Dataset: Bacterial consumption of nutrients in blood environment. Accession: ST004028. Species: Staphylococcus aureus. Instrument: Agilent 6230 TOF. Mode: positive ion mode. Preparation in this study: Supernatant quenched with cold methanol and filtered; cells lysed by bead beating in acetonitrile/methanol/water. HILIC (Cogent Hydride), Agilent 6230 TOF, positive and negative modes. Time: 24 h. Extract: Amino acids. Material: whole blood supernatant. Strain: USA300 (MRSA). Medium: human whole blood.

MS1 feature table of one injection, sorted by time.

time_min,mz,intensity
10.98,394.881,8.6e3
11.03,146.987,1.4e4
11.03,182.126,8.5e3
11.03,82.995,8.5e3
11.04,111.050,1.3e4
11.04,304.088,8.7e3
11.06,280.098,2.9e4
11.06,296.072,1.6e4
11.06,348.088,6.8e3
11.08,280.102,2.8e4
11.08,296.075,1.8e4
11.09,321.205,2.8e4
11.09,245.186,1.7e4
11.09,208.213,1.2e4
11.09,322.198,9.8e3
11.11,177.151,6.4e3
11.13,462.868,6.7e3
11.14,242.931,2.0e4
11.16,215.970,7.5e3
11.18,116.116,2.7e4
11.18,378.907,9.3e3
11.18,151.086,7.7e3
11.19,152.118,1.9e4
11.19,582.331,8.5e3
11.21,143.150,1.2e4
11.21,298.061,1.2e4
11.23,310.919,1.3e4
11.23,333.295,7.6e3
11.26,244.208,3.6e4
11.26,271.186,2.8e4
11.26,95.067,1.2e4
11.28,253.167,8.5e3
11.28,170.131,7.3e3
11.28,153.106,6.9e3
11.29,348.088,9.5e3
11.29,364.060,9.5e3
11.33,322.191,1.1e4
11.34,261.143,9.6e3
11.34,297.149,6.3e3
11.36,158.968,2.1e4
11.36,232.902,6.5e3
11.38,294.946,6.9e3
11.39,213.132,3.7e4
11.39,189.060,3.5e4
11.39,182.144,2.4e4
11.39,232.905,6.4e3
11.41,189.057,3.4e4
11.41,182.140,2.1e4
11.41,265.178,1.6e4
11.41,143.154,1.5e4
11.41,191.054,7.8e3
11.41,283.112,7.4e3
11.41,371.263,6.8e3
11.41,277.158,6.5e3
11.41,339.210,6.5e3
11.43,269.110,2.6e4
11.43,110.061,1.9e4
11.43,109.079,1.5e4
11.43,157.049,1.3e4
11.43,86.061,7.9e3
11.43,241.093,6.8e3
11.43,205.125,6.6e3
11.44,73.075,2.3e4
11.44,242.934,1.7e4
11.44,215.132,1.1e4
11.44,243.136,9.3e3
11.44,185.073,8.9e3
11.44,136.122,8.7e3
11.44,250.187,6.4e3
11.44,272.193,6.4e3
11.46,285.115,7.2e3
11.46,305.173,6.7e3
11.48,293.172,1.1e4
11.48,131.062,7.7e3
11.48,378.203,6.8e3
11.49,200.000,1.1e4
11.49,89.512,7.5e3
11.49,93.095,6.6e3
11.51,80.950,7.8e3
11.51,277.154,7.5e3
11.53,149.066,9.1e3
11.53,151.088,8.8e3
11.54,337.179,1.4e4
11.54,172.194,7.1e3
11.56,261.140,1.1e4
11.56,336.322,6.3e3
11.58,78.093,3.2e4
11.58,269.111,2.2e4
11.58,259.143,1.6e4
11.58,86.097,8.1e3
11.58,258.042,6.6e3
11.58,280.177,6.5e3
11.59,157.079,2.1e4
11.59,131.575,1.1e4
11.59,273.169,8.7e3
11.59,365.180,7.4e3
11.59,283.107,7.2e3
11.61,226.958,1.4e4
11.61,170.130,9.4e3
11.61,291.162,8.6e3
11.61,199.158,8.2e3
11.61,255.112,7.5e3
11.63,133.132,3.3e4
11.63,199.997,1.3e4
11.63,166.599,9.0e3
11.63,255.108,6.5e3
11.64,269.107,2.7e4
11.64,182.135,2.0e4
11.64,277.165,9.6e3
11.64,168.099,9.2e3
11.64,198.162,8.2e3
11.64,305.162,7.2e3
11.66,251.120,1.1e4
11.66,57.071,7.0e3
11.68,722.301,2.0e4
11.68,158.158,1.5e4
11.68,706.326,1.4e4
11.68,319.170,1.1e4
11.68,235.148,6.7e3
11.68,183.105,6.4e3
11.69,135.112,1.2e4
11.69,322.195,1.1e4
11.69,143.004,8.3e3
11.69,279.157,7.0e3
11.71,266.164,3.5e4
11.71,155.128,1.7e4
11.71,178.063,1.3e4
11.71,327.136,1.0e4
11.73,87.056,2.8e4
11.73,188.196,2.7e4
11.73,311.145,1.3e4
11.73,331.154,8.0e3
11.73,241.088,7.5e3
11.73,281.143,6.6e3
11.73,185.117,6.5e3
11.74,310.203,1.4e4
11.74,391.087,7.9e3
11.74,291.166,7.6e3
11.74,260.166,6.5e3
11.76,69.046,2.8e4
11.76,193.104,8.2e3
11.78,353.137,1.1e4
11.78,168.109,7.4e3
11.78,408.309,7.0e3
11.78,297.151,6.9e3
11.78,263.172,6.4e3
11.79,165.106,1.7e4
11.79,287.099,7.7e3
11.79,279.216,6.7e3
11.81,162.150,1.4e4
11.83,484.328,1.6e4
11.83,505.192,8.4e3
11.83,339.208,7.7e3
11.83,198.127,7.6e3
11.83,484.839,6.5e3
11.84,473.345,2.1e4
11.84,310.198,1.4e4
11.84,264.193,7.5e3
11.86,191.080,3.6e4
11.86,70.066,2.5e4
11.86,359.172,2.5e4
11.86,331.159,1.3e4
11.86,375.147,1.1e4
11.86,115.088,1.0e4
11.86,171.056,9.3e3
11.86,427.164,8.9e3
11.86,222.126,8.1e3
11.86,71.060,7.2e3
11.88,135.107,1.6e4
11.88,166.099,1.4e4
11.88,543.233,9.9e3
11.88,513.254,9.1e3
11.88,400.132,9.0e3
11.88,528.257,8.2e3
11.88,327.060,8.0e3
11.88,409.202,6.9e3
11.88,90.059,6.5e3
11.89,381.204,7.2e3
11.89,279.213,6.6e3
11.91,174.128,2.3e4
11.91,295.212,1.3e4
11.91,391.096,6.8e3
11.91,351.188,6.6e3
11.93,165.102,1.6e4
11.93,384.159,1.4e4
11.93,424.289,8.8e3
11.93,377.183,6.9e3
11.94,278.215,2.4e4
11.94,355.279,1.3e4
11.94,293.168,1.2e4
11.94,221.124,7.3e3
11.94,360.330,6.9e3
11.96,322.193,1.4e4
11.96,429.320,7.9e3
11.96,385.295,7.9e3
11.96,487.363,7.1e3
11.98,527.256,3.0e4
11.98,695.341,1.3e4
11.98,55.053,9.5e3
11.98,349.186,6.6e3
